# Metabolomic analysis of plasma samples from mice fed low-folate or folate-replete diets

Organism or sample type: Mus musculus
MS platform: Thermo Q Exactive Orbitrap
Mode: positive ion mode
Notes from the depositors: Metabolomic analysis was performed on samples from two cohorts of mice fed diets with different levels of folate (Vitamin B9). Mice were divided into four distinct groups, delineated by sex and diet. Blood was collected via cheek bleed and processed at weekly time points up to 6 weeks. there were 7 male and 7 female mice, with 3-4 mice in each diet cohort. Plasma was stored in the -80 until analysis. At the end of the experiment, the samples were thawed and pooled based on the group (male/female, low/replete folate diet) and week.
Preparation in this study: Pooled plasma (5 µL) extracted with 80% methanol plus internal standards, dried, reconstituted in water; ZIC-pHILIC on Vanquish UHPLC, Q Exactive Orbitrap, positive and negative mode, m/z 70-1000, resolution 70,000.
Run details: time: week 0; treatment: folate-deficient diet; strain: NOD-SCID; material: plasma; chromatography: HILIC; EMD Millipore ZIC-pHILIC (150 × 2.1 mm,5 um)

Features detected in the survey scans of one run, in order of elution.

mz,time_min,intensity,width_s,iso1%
652.082,9.32,5.3e5,7,-
440.205,9.32,4.5e5,8,-
147.066,9.32,4.1e5,8,-
750.485,9.34,6.1e5,13,-
743.538,9.34,5.2e5,9,-
358.164,9.36,1.0e6,13,-
293.145,9.36,7.8e5,9,-
715.759,9.36,7.7e5,12,-
652.301,9.36,7.6e5,18,-
652.256,9.36,7.6e5,17,-
177.123,9.36,6.7e5,14,-
708.371,9.36,6.0e5,7,-
749.943,9.36,5.5e5,5,103
788.159,9.36,4.7e5,10,-
716.237,9.36,4.6e5,10,-
676.082,9.36,3.7e5,16,-
311.123,9.38,1.1e6,14,-
823.014,9.38,9.2e5,15,-
652.429,9.38,4.8e5,14,-
392.287,9.38,4.2e5,536,-
715.711,9.40,1.0e6,13,-
369.351,9.40,3.9e5,131,-
130.011,9.42,1.1e6,16,-
522.120,9.42,7.0e5,8,-
681.903,9.42,6.4e5,15,-
749.841,9.44,1.0e6,9,-
683.179,9.44,4.9e5,7,-
681.358,9.44,3.8e5,12,-
813.681,9.44,3.5e5,13,-
803.408,9.44,3.5e5,10,-
167.048,9.46,8.0e5,13,-
398.032,9.46,7.3e5,17,-
750.392,9.46,6.0e5,27,-
130.090,9.46,4.8e5,7,-
127.021,9.46,3.5e5,6,-
787.713,9.46,2.9e5,7,-
108.011,9.48,9.2e5,12,-
751.492,9.48,8.4e5,6,-
868.568,9.48,2.7e5,13,-
501.066,9.49,7.2e5,9,-
